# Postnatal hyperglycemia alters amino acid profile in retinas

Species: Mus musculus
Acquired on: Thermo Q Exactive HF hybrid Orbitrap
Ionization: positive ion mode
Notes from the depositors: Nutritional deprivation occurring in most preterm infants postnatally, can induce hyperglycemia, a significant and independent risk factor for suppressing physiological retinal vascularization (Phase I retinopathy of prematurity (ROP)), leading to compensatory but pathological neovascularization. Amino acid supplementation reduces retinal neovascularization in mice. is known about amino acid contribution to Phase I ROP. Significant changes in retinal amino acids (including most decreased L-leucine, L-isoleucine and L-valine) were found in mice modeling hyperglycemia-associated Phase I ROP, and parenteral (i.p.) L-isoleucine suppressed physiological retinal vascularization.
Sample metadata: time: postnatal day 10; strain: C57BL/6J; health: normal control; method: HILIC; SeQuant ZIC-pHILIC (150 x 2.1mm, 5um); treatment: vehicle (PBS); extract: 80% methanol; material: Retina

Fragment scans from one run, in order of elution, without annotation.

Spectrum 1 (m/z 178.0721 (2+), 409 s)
94.0408 = 3%, 110.0351 = 7%, 119.0356 = 7%, 129.1047 = 4%, 137.0459 = 100%

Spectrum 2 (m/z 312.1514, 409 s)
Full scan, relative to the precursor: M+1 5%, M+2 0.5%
94.0404 = 3%, 110.0353 = 4%, 111.0814 = 7%, 119.0356 = 4%, 129.1049 = 37%, 137.0459 = 100%, 176.1136 = 47%, 213.2419 = 6%

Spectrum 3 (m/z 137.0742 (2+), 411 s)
55.0298 = 24%, 67.0298 = 10%, 82.0407 = 25%, 92.0249 = 8%, 94.0406 = 52%, 110.0353 = 100%, 119.0355 = 87%

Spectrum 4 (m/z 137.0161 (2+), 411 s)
55.0299 = 23%, 67.0298 = 10%, 82.0406 = 29%, 92.0248 = 8%, 94.0405 = 58%, 110.0353 = 100%, 119.0355 = 96%

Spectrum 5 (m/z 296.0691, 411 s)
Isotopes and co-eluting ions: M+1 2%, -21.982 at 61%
159.0278 = 100%, 160.0318 = 72%, 216.0267 = 10%

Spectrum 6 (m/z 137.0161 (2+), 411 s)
55.0298 = 23%, 67.0298 = 11%, 82.0407 = 27%, 92.0249 = 5%, 94.0405 = 56%, 110.0353 = 97%, 119.0355 = 100%

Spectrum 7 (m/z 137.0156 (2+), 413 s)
55.0298 = 22%, 67.0298 = 11%, 82.0407 = 30%, 92.0250 = 8%, 94.0406 = 54%, 110.0353 = 100%, 119.0356 = 93%

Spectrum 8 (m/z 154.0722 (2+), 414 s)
54.9339 = 18%, 56.5471 = 19%, 60.0106 = 18%, 100.5290 = 22%, 102.3738 = 20%, 137.0462 = 100%

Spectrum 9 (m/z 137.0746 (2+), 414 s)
55.0298 = 24%, 67.0297 = 9%, 82.0407 = 31%, 92.0247 = 6%, 94.0405 = 56%, 110.0353 = 100%, 119.0355 = 97%

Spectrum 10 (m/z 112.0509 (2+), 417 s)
63.6471 = 1%, 67.0299 = 1%, 68.0137 = 2%, 69.0456 = 6%, 94.0406 = 4%, 95.0247 = 25%, 95.0610 = 3%, 112.0510 = 100%, 115.4052 = 1%

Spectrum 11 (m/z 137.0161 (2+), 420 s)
55.0299 = 22%, 67.0298 = 9%, 82.0407 = 26%, 92.0250 = 7%, 94.0406 = 56%, 110.0354 = 100%, 119.0356 = 93%

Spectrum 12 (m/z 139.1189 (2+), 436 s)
81.0455 = 6%, 92.1109 = 100%, 122.0718 = 3%, 139.1189 = 4%

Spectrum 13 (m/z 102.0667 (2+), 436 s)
58.0657 = 82%, 61.0404 = 100%, 62.6571 = 51%, 64.5148 = 51%, 66.0609 = 45%, 74.0972 = 88%, 88.3580 = 59%, 104.9024 = 55%, 107.1716 = 55%, 112.5889 = 65%

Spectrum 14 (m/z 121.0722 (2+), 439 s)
61.0404 = 100%, 69.2004 = 4%, 84.7507 = 3%, 87.8221 = 4%, 100.5334 = 5%, 101.9993 = 3%, 115.2261 = 4%, 115.4043 = 4%, 118.9645 = 4%

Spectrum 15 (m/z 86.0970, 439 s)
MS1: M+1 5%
53.0031 = 8%, 69.0706 = 10%, 73.9872 = 7%, 86.0971 = 100%

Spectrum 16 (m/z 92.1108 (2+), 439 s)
65.7273 = 24%, 74.0877 = 28%, 79.2002 = 27%, 92.1110 = 100%, 100.5325 = 31%, 100.5788 = 33%

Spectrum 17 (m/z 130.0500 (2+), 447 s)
56.0502 = 7%, 84.0450 = 100%, 130.0502 = 15%

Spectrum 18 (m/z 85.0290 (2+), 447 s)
57.0344 = 16%, 62.9925 = 2%, 85.0291 = 100%, 91.5368 = 2%

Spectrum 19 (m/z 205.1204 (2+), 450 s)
57.0342 = 3%, 60.0815 = 22%, 61.0849 = 11%, 85.0291 = 100%, 86.0324 = 75%, 145.0497 = 11%, 145.1055 = 3%, 146.0530 = 20%

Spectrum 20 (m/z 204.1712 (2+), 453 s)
57.0343 = 3%, 60.0815 = 19%, 85.0290 = 100%, 144.1019 = 3%, 145.0496 = 17%

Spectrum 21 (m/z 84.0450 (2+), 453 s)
56.0503 = 47%, 63.3398 = 2%, 67.8401 = 2%, 78.7863 = 2%, 84.0450 = 100%, 100.9763 = 2%

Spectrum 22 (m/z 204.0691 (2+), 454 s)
57.0343 = 3%, 60.0815 = 20%, 85.0290 = 100%, 144.1019 = 3%, 145.0496 = 21%

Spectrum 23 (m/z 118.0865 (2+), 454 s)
58.0659 = 31%, 59.0737 = 26%, 118.0866 = 100%

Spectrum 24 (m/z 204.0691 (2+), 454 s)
57.0343 = 3%, 60.0815 = 19%, 85.0290 = 100%, 144.1016 = 2%, 145.0496 = 19%, 211.8837 = 4%

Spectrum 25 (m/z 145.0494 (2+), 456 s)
57.0342 = 5%, 61.0294 = 8%, 62.9298 = 24%, 71.0135 = 7%, 71.0499 = 11%, 85.0291 = 100%, 95.0134 = 25%, 99.0445 = 34%, 100.5324 = 3%, 113.0234 = 11%, 121.9664 = 45%, 122.1378 = 4%, 127.0394 = 6%, 145.0497 = 39%

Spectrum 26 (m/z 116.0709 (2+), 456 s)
54.0590 = 3%, 56.0503 = 95%, 60.6211 = 3%, 63.3960 = 3%, 69.4051 = 3%, 70.0657 = 4%, 84.0451 = 100%, 116.0706 = 5%

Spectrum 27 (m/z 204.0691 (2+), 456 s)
57.0343 = 3%, 60.0815 = 18%, 85.0290 = 100%, 144.1019 = 3%, 145.0496 = 18%

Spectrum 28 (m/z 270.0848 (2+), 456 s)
94.0405 = 3%, 110.0353 = 6%, 111.0389 = 4%, 119.0355 = 4%, 120.0396 = 3%, 137.0459 = 100%, 138.0501 = 83%

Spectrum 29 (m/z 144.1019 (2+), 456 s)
51.2924 = 4%, 58.0660 = 14%, 59.0738 = 6%, 60.0818 = 8%, 83.2539 = 4%, 84.0816 = 44%, 85.0291 = 16%, 98.0607 = 17%, 129.0788 = 14%, 144.1020 = 100%

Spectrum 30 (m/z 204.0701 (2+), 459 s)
57.0343 = 3%, 60.0816 = 19%, 85.0291 = 100%, 144.1021 = 2%, 145.0496 = 18%
